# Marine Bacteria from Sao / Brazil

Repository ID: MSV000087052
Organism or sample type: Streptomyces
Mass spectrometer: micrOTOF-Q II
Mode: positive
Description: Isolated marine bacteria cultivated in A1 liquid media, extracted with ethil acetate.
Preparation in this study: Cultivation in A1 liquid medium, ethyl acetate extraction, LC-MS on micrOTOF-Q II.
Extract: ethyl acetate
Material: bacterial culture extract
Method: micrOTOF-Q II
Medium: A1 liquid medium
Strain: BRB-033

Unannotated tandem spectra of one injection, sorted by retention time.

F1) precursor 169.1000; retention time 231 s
96.0779		512
98.0530		999
99.0586		291
100.1071		221
101.0004		216
105.0305		196
108.0674		367
109.0792		201
113.1020		241
119.0588		206
122.0574		231
125.1325		246
141.0994		191
151.0822		336

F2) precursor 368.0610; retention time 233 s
100.0769		826
124.0908		723
124.9979		913
127.0471		792
136.0658		723
137.0549		947
147.0641		706
169.9997		758
216.0150		758
268.0569		689
273.1112		654
291.0362		999
306.1681		826
309.9407		758

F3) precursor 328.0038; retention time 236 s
97.0369		303
100.0713		544
109.0804		999
111.0841		331
112.0765		303
117.0526		599
129.0405		303
132.0368		324
135.9281		365
139.0288		310
270.0649		324
294.0938		351
311.0136		310
326.0978		303

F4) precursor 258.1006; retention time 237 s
99.0562		394
100.0791		999
104.0594		422
108.0408		467
109.0247		660
109.0826		385
111.0566		504
111.9790		394
113.9696		394
120.0428		760
121.0597		385
129.0439		403
130.0527		367
145.0634		477

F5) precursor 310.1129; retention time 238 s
96.0751		202
98.0535		168
99.0366		141
100.0744		347
108.0471		130
109.0552		114
113.0252		175
120.0402		122
123.0670		122
136.0591		999
137.0662		137
138.0605		137
166.0434		172
267.9985		122

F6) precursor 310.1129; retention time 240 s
94.0298		84
100.0741		353
101.0671		88
109.0485		181
115.0355		164
117.0728		84
119.0243		110
126.0986		116
136.0624		999
137.0542		114
145.0821		95
150.0403		116
295.0736		90
296.0410		84

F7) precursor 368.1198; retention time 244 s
100.0663		212
103.0545		197
109.0599		207
118.0408		212
119.0294		236
136.0574		999
138.1266		251
254.0739		202
278.0265		217
293.1175		251
324.0285		226
334.0732		187
351.0890		182
366.1151		212

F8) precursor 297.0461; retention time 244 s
98.0558		113
107.0676		97
109.0461		113
117.9155		116
123.0777		999
124.0765		111
136.0594		350
157.0703		169
253.0690		163
269.1738		97
277.0690		116
278.1157		116
279.1204		132
280.1170		97

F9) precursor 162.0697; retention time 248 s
103.0449		109
105.0697		431
115.0551		118
118.0614		185
120.0532		999
121.0441		73

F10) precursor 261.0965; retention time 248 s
95.0237		333
99.0398		290
100.0757		367
103.0511		606
109.0901		324
110.0669		444
111.0471		461
118.0603		487
122.0602		342
125.0746		999
128.0584		282
130.0619		401
137.0429		324
230.0895		367

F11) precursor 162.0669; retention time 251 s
103.0367		117
105.0680		323
115.0496		77
120.0565		999
134.1563		67
144.0512		97

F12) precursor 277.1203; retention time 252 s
91.0444		260
92.0452		244
96.0403		165
99.0260		213
107.0464		999
108.0592		154
121.0285		229
125.0687		250
130.0644		521
136.0589		292
140.0437		229
145.0723		207
147.0394		229
261.0865		638

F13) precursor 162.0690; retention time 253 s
93.0357		136
105.0696		845
107.0650		140
118.0325		55
120.0551		999
122.0911		126
143.0710		123
162.0722		160

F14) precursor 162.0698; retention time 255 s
93.0414		104
99.0025		95
103.0495		268
104.9116		46
105.0684		604
111.0711		115
118.0319		230
120.0507		999

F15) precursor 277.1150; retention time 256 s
93.0598		150
103.0556		214
104.0446		147
107.0496		999
108.0569		138
115.1036		120
121.0360		123
122.0144		138
123.0775		147
126.0319		117
143.9223		111
261.0811		123
275.1048		262
277.1188		984

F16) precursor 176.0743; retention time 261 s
80.9174		66
100.0721		402
102.0411		226
103.0528		857
106.0590		118
107.1057		105
113.0324		100
129.0607		118
130.0617		999
132.9755		53
133.0761		216
144.0740		103
158.0574		213
160.1048		118

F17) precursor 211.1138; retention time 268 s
91.0399		183
93.0561		174
94.0528		450
98.0544		605
100.0702		249
107.0482		338
114.0530		206
115.0533		999
117.0547		370
122.0545		169
134.0623		225
141.0891		267
153.1359		239
168.0612		178

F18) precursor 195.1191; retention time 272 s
91.0530		94
94.0740		90
95.0509		115
98.0019		77
98.0548		999
105.0405		131
106.0669		85
107.0525		138
108.0828		79
118.0973		81
121.0577		100
122.0330		102
125.0580		81
149.0686		85

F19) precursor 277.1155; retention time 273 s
87.0217		48
91.0477		344
98.0483		52
107.0508		984
108.0478		100
112.0456		57
114.0525		67
121.0342		56
128.1479		54
136.0771		92
141.9984		49
259.1214		58
275.1021		536
277.1157		999

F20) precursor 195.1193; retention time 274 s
95.0206		40
98.0558		999
100.0898		68
100.9101		58
103.0498		101
105.0456		103
107.0487		121
108.0582		44
110.0359		65
119.0896		73
121.0777		65
137.0568		83
152.0093		55

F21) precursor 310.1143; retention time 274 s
94.0355		250
100.0662		236
101.0743		185
112.0390		254
116.0471		204
119.0298		624
136.0624		999
148.0572		199
264.0790		259
265.0973		236
274.0150		222
276.1193		231
277.1225		268
310.1176		472

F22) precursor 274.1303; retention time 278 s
94.0560		145
98.0610		999
99.0575		137
108.0552		151
109.0953		137
110.0583		223
112.0390		137
113.0431		114
115.0496		204
121.0648		123
148.1624		120
151.9517		106
157.0602		109
272.0844		120

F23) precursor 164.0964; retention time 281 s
94.0682		266
95.0525		218
103.0465		362
105.0134		129
105.0745		999
106.0706		411
108.0463		806
109.0490		282
123.1045		169
136.0380		322
144.0495		644

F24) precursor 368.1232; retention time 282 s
105.0677		314
108.0431		443
118.0820		241
121.0345		303
136.0640		999
136.9356		270
273.0550		303
276.2695		270
291.2290		236
291.9227		270
306.1272		292
332.1138		387
351.1502		365
352.1107		292

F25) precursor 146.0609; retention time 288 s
100.0196		400
112.0150		999
114.0482		316
115.0234		416
131.9318		125

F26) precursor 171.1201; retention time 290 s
98.0962		999
100.0983		148
102.0343		154
117.0581		284
130.0589		142

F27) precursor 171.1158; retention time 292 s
98.0902		999
99.0945		390
100.0695		699
102.0408		244
113.0165		244
126.0308		918
127.0349		244

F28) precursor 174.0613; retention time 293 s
99.0149		62
102.0397		267
103.0540		389
104.0442		43
129.0548		47
130.0630		999
133.0634		47

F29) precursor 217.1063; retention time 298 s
91.0484		137
92.0433		108
93.0501		170
103.0518		725
107.0557		117
115.0567		132
120.0431		999
121.0452		129
128.0449		104
129.0505		94
130.0652		577
131.0604		125
139.0816		206
158.0616		193

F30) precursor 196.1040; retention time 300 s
91.0508		865
92.0510		273
93.0563		70
94.0399		72
104.0445		56
111.0371		59
115.0528		76
117.0651		59
119.0484		538
128.0597		163
129.0432		111
136.0668		58
137.0600		999
138.0614		88

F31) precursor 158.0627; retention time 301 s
90.0422		357
116.0589		367
127.9255		133
130.0582		999

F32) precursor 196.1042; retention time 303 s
91.0506		959
92.0540		111
95.0352		53
98.0585		56
103.0562		52
104.0532		56
105.0667		61
107.0526		118
109.0584		70
110.0364		48
119.0469		233
129.0475		81
137.0597		999
138.0611		72

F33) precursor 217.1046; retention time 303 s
91.0367		85
102.0472		168
103.0495		999
104.0619		102
107.0559		135
115.0509		252
116.0611		77
120.0421		986
128.0434		147
129.0441		100
130.0624		430
131.0672		193
132.0456		104
158.0629		162

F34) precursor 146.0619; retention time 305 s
89.0277		186
91.0525		65
92.9714		28
104.0517		141
112.0136		25
113.0454		110
114.0910		43
117.0490		143
118.0554		206
119.0675		130
134.9175		103
146.0640		999

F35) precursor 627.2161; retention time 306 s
257.1030		128
268.1014		292
270.1055		216
296.0984		999
296.2194		180
297.1046		224
299.1217		170
306.0351		156
314.1044		305
350.0127		201
392.1269		214
396.1532		167
412.1267		141
609.1988		170

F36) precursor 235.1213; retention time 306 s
91.0480		79
103.0514		888
104.0516		130
115.0507		124
117.0582		75
128.0501		151
129.0492		40
130.0648		999
131.0694		58
146.0613		170
158.0597		162
159.0655		49

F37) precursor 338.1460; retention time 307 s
91.0599		391
108.0530		391
110.0029		325
113.0371		391
119.0466		400
121.0488		375
136.0612		999
261.1236		999
261.2201		350
303.0976		400
309.8594		358
319.0971		458
322.1649		400
336.1134		575

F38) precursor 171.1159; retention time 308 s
97.0023		73
97.0628		596
98.0948		999
99.0943		178
102.0514		152
104.0412		272
114.0302		199
114.1193		194
114.9838		68
115.0942		199
126.0888		157

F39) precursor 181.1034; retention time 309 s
79.0820		62
91.0509		465
94.0624		404
101.9730		192
102.0907		999
102.8575		82
103.0551		732
104.0527		315
120.0398		280
121.0569		493
132.0658		198
135.0461		363
165.1097		171
179.0720		246

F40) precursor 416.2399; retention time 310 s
103.0509		96
119.0436		118
120.0825		85
122.0867		71
126.0902		93
130.0552		101
158.0705		82
159.0641		71
300.1466		74
353.1165		88
372.0974		115
397.1393		93
414.3674		79
416.2350		999

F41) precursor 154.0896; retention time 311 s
94.0587		318
107.0771		237
109.0512		52
117.0579		363
119.0429		237
121.0834		355
123.0955		999
135.0873		525

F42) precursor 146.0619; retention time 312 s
89.0306		67
90.0409		126
91.0479		247
94.0703		48
104.0478		125
105.0499		68
113.0254		179
114.0254		89
117.0545		199
118.0723		53
122.0786		56
126.0349		68
128.0454		64
146.0626		999

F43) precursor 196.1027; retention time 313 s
89.0348		47
91.0488		886
92.0540		77
95.0457		41
106.0600		44
109.0688		107
110.0760		45
119.0476		514
121.0437		53
123.0522		48
137.0578		999
138.0566		63
172.9066		44

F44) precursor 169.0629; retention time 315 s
97.0561		347
108.0574		526
111.0113		452
121.0686		494
122.0582		526
134.0247		999
134.9541		558
152.0383		389

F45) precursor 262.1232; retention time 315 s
91.0516		673
92.0492		243
101.0679		147
103.0504		333
104.0537		245
107.0485		999
113.0679		90
117.0494		191
120.0778		310
128.0466		243
131.0558		80
136.0742		73
144.0794		92
154.0591		80

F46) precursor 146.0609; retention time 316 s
91.0472		286
112.0245		99
113.0223		118
117.0467		111
117.8573		76
118.0648		19
146.0626		999

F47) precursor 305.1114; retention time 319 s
85.0354		48
92.0501		55
107.0494		62
108.0439		94
115.0536		81
123.0787		89
126.0820		58
270.0747		76
277.1050		381
285.0940		55
286.1038		54
287.1355		96
288.1059		87
305.1098		999

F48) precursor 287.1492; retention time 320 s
95.0620		56
110.0909		52
111.0673		54
120.0593		61
123.0773		115
129.0489		50
130.0641		46
131.0844		50
144.0815		76
160.0642		56
255.0964		61
271.1017		85
285.1079		61
287.1492		999

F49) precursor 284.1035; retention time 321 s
92.0520		568
103.0490		601
104.0677		295
106.0537		386
107.0815		409
110.0593		704
117.0629		999
120.0498		386
121.0616		397
143.0651		386
156.0512		647
263.9478		307
267.0955		681
268.1081		579

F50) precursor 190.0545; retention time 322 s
89.0351		722
92.0382		209
93.0397		204
99.0135		225
108.0514		194
116.0454		999
119.0540		125
126.0851		167
127.0470		241
128.1074		141
135.0617		194
162.0516		471
174.0422		230
175.0808		94

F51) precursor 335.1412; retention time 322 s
100.0894		224
105.0686		256
107.0487		460
118.0522		315
123.0891		481
130.0683		999
131.0656		299
148.0730		246
300.0857		470
316.1501		251
316.2252		406
319.1405		742
320.1503		224
333.0703		267

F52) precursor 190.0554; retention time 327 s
89.0361		752
96.0827		228
100.0108		237
102.0423		351
106.0578		193
109.0844		213
113.0444		232
114.0842		203
116.0501		999
117.0552		257
119.9530		218
129.0393		252
134.0545		232
160.0888		232

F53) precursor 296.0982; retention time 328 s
116.0510		170
120.0418		91
122.0206		103
128.0474		262
129.0342		95
130.0664		103
132.0382		123
142.9865		97
156.0785		103
219.2118		107
268.1118		999
269.1035		248
269.2237		101
279.1044		85

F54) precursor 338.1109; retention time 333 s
98.0601		66
107.0474		438
136.0721		145
261.1245		999
262.1259		182
338.1110		112

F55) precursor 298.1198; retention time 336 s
91.0469		417
96.0889		417
101.0400		417
102.0828		478
105.0292		400
108.0370		356
116.0471		339
128.0476		348
133.0847		599
147.0906		513
268.1118		443
281.1403		938
283.1818		730
298.1176		999

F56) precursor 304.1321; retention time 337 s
98.0551		426
107.0483		344
117.0561		225
118.0646		201
126.0339		201
136.0644		170
167.1094		257
261.1295		999
277.1079		205
285.1208		770
286.1174		415
287.1123		261
288.0855		336
288.1842		225

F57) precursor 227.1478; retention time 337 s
94.0561		235
95.0445		219
98.0438		204
100.1042		770
105.0867		219
107.0822		168
110.0963		178
114.0918		999
122.1044		392
125.0890		219
130.0059		204
139.0947		229
180.0980		194
207.0732		184

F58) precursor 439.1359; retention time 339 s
136.0808		71
261.0769		77
263.0978		51
279.1281		52
288.0609		44
289.0818		328
290.0869		55
307.0943		999
308.0971		321
333.0437		104
363.1161		45
393.0597		41
439.1375		481

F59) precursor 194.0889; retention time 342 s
94.0347		110
95.0412		56
96.9752		76
103.0501		95
105.0297		110
106.0649		134
107.0491		999
109.0043		84
109.0609		240
114.0844		95
117.0541		58
124.1066		123
135.0470		45
137.0559		58

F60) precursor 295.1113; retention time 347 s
91.0474		422
103.0517		999
104.0485		283
105.0285		184
121.0725		264
130.1024		154
132.0355		198
137.0546		165
211.8217		158
258.1070		261
274.0714		158
275.1458		217
293.0911		209
295.1096		320

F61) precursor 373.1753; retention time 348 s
130.1587		999
131.1725		48
255.1010		107
272.1238		40
276.0590		42
313.1589		237
314.1434		223
331.1719		58
355.1331		61

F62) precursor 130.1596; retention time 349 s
130.1586		999

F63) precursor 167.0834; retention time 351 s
93.0467		65
94.0576		116
103.0495		81
104.0550		69
105.0437		55
106.0814		65
107.0657		285
108.0653		410
109.0662		97
119.0575		69
121.0722		999
122.0820		203
123.0873		49
126.0935		49

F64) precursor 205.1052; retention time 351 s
91.0500		241
102.0433		56
103.0512		926
104.0565		86
114.0417		109
115.0512		46
117.0519		110
120.0785		999
121.0800		109
131.0532		75
132.0801		130

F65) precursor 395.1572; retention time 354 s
91.0600		49
124.1075		123
309.0990		144
310.0978		95
311.1470		53
313.0869		77
315.9575		97
329.1037		72
333.1400		53
336.0825		54
377.1860		105
378.1410		86
379.1635		56
395.1616		999

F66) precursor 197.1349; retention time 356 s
97.0383		114
98.0565		999
99.0602		91
100.0732		219
109.0866		73
112.1107		43
124.1100		539
125.0966		43
141.1379		148
154.0711		65
169.1341		144
197.1311		106

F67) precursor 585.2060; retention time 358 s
263.1397		213
270.0908		141
279.1262		149
288.0897		146
312.1155		195
320.1275		181
323.1326		136
338.0823		293
348.1075		139
363.1190		240
389.0806		658
407.0931		999
408.1012		216
430.1070		565

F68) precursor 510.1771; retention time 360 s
121.0647		352
261.1150		705
262.0724		477
265.1208		437
271.0460		428
281.0855		370
296.0420		553
310.0766		370
314.0790		593
315.0567		459
315.9653		375
337.0606		455
482.1880		558
510.1825		999

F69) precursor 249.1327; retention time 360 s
91.0513		768
92.0471		90
94.0603		131
97.0318		165
103.0522		999
104.0556		145
111.0479		107
113.0335		315
114.0379		231
115.0518		89
119.0678		93
120.0797		421
128.0547		178
146.0585		97

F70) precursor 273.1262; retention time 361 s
95.0762		201
98.0601		999
100.0710		175
105.0322		117
109.0829		180
112.0179		125
113.0659		154
124.1098		480
130.0641		187
154.0743		232
197.1328		389
255.1182		397
256.1238		129
273.1257		208

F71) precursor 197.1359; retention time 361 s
97.0452		71
98.0567		999
99.0599		79
100.0724		225
109.0858		79
124.1118		570
125.1105		41
127.0839		60
141.1412		153
154.0741		84
169.1336		109

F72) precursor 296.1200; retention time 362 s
91.0508		151
135.0700		193
148.0597		75
149.0685		155
253.1062		135
254.1374		93
263.0885		358
264.0913		158
277.0963		82
278.1077		999
279.1092		159
280.0995		122
281.0935		485
296.1167		374

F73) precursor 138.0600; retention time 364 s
45.7617		65
63.2911		180
92.7649		87
96.3914		71
107.0614		169
120.0439		999

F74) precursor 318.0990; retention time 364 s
95.0826		141
109.0226		257
111.0777		135
115.0513		220
124.0316		175
160.0806		135
272.1378		240
284.1081		150
297.0948		152
299.1136		274
300.1423		175
302.1118		248
303.0664		999
316.1599		189

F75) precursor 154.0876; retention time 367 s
94.0586		362
109.0563		266
110.0686		999
113.1546		121
126.0998		362
134.9855		177
140.0641		298

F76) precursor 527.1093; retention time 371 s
271.1012		156
275.0513		221
286.1024		255
288.0645		195
294.0896		140
332.2242		137
334.1453		140
345.1582		183
347.1636		301
348.0190		999
349.0203		395
362.1928		137
389.0397		152
438.1284		299

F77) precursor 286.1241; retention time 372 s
115.0805		204
116.0475		899
117.0520		383
121.0611		239
130.0604		244
134.0624		462
151.0442		219
157.0621		209
159.1111		244
162.0557		999
242.1033		263
268.1072		253
269.1071		418
270.0945		338

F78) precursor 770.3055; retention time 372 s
275.0421		122
293.0556		126
316.0735		85
394.0979		42
410.1094		95
412.1087		734
413.1158		999
414.1228		154
430.1132		265
431.1096		143
454.1342		52
591.2025		242
592.2142		83
593.1857		42

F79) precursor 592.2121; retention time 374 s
121.0634		117
275.0507		84
276.0503		42
316.0973		41
354.1055		50
411.1345		57
412.1375		67
413.1170		999
414.1264		339
454.1434		48

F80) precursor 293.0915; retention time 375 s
103.0512		314
107.0610		236
108.0777		236
116.0648		241
119.0681		247
120.0487		236
122.0690		225
146.1070		213
259.0575		202
274.1155		219
277.1332		763
278.1585		281
291.1297		219
293.0941		999

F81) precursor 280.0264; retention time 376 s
91.0505		214
100.0707		661
103.0536		417
104.0648		173
106.0650		184
110.0938		188
119.0767		158
121.0681		323
128.0638		169
132.0659		165
133.0479		207
180.1026		169
265.0977		999
278.1299		319

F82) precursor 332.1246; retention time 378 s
110.0802		205
121.0707		187
123.0899		155
125.0688		999
126.0552		151
128.0477		298
269.0934		425
270.0890		274
286.1192		171
303.1368		155
304.1237		375
313.1168		250
314.1224		481
315.1178		155

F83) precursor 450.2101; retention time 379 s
103.0522		141
121.0650		551
122.0647		42
125.0709		43
128.0515		93
271.1073		999
272.1117		250
273.1187		82
274.1174		50
318.1371		53

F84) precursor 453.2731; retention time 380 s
103.0517		71
111.0875		95
113.0699		175
114.0818		999
121.0629		342
124.1108		256
126.1199		201
136.1095		263
153.1411		207
181.1372		94
227.1403		529
268.1608		88
272.1058		76
273.1021		76

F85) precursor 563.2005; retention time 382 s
293.0898		999
294.1023		165
295.1167		67
301.1341		73
303.0783		61
317.1143		89
318.1151		84
319.1103		68
334.0823		106
336.1078		97
337.1796		78
338.1348		294
339.0961		225
340.0909		123

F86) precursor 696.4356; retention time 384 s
153.1390		69
181.1360		108
227.1483		146
453.2715		999
454.2736		341
455.2753		48

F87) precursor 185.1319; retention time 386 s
89.0372		261
95.0811		230
96.0312		214
97.9989		267
99.0021		225
104.0524		125
109.0985		251
110.0581		162
112.1145		999
114.0456		267
114.0963		507
115.0480		466
122.0330		183
126.0553		178

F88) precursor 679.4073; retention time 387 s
111.0544		161
153.1478		151
274.0995		205
281.0547		146
438.1691		170
451.1694		191
452.0669		293
453.1136		262
453.2698		999
454.1343		446
455.1612		458
456.1337		342
457.1240		168
504.2036		161

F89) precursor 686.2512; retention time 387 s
299.0698		128
458.1701		102
459.1194		327
460.1256		361
461.1331		199
462.1127		162
477.1189		461
478.1246		427
500.1516		157
501.1382		347
506.1849		999
507.1880		470
508.1890		185
686.2605		105

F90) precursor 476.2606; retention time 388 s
91.0458		279
120.0783		429
130.0425		291
249.1236		999
250.1176		279
288.1006		356
290.1404		986
293.0815		321
342.1566		291
346.1278		339
433.1065		309
456.1707		283
460.1683		317
474.1693		446

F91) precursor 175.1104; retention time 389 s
86.0921		235
96.9972		67
103.0485		999
112.0148		215
117.9738		161
128.0427		261
129.1308		309
130.0616		583
146.0602		181
